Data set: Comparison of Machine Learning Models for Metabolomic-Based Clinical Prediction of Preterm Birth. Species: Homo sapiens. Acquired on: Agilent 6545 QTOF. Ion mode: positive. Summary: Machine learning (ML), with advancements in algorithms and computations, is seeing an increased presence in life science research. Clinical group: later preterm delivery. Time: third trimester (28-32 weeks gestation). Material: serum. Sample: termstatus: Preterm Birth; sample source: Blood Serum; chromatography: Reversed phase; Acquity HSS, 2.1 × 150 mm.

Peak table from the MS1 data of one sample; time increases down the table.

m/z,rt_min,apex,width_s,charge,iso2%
111.043,3.24,5.9e2,5,-,-
261.120,3.25,3.8e3,14,-,-
334.172,3.25,1.2e3,4,-,-
190.143,3.25,7.8e2,4,-,-
445.240,3.25,6.1e2,3,-,-
143.070,3.25,1.4e3,4,-,-
214.143,3.25,1.3e3,4,-,-
253.067,3.25,8.9e2,3,-,-
290.146,3.25,6.5e2,4,-,-
354.154,3.26,7.4e2,4,-,-
165.112,3.27,2.4e3,4,-,-
102.033,3.27,1.1e3,3,-,-
499.641,3.27,1.0e3,3,-,-
510.628,3.27,6.6e2,4,2,-
472.682,3.28,4.2e3,4,2,-
201.073,3.28,3.5e3,6,1,-
276.143,3.28,1.5e3,4,-,-
249.063,3.28,1.1e3,4,-,-
340.755,3.28,6.0e2,4,3,-
169.083,3.28,4.1e3,4,1,-
335.156,3.28,2.3e3,3,1,-
283.164,3.28,1.6e3,10,-,-
175.034,3.28,1.1e3,6,-,-
153.052,3.28,1.0e3,6,-,-
988.319,3.28,7.0e2,3,1,-
244.128,3.29,9.1e2,4,-,-
164.068,3.29,8.4e2,9,-,-
189.075,3.29,8.2e2,4,-,-
502.645,3.29,7.3e2,5,2,-
273.130,3.30,1.1e3,7,-,-
169.017,3.30,9.3e2,5,-,-
256.115,3.30,8.1e2,5,-,-
105.525,3.30,7.4e2,5,-,-
255.083,3.31,1.1e3,8,-,-
582.297,3.31,1.5e3,4,1,-
250.104,3.31,1.3e3,4,-,-
209.078,3.32,4.3e3,5,1,-
258.169,3.32,2.1e3,3,1,-
222.111,3.32,6.4e2,14,-,-
191.092,3.33,1.7e3,3,-,-
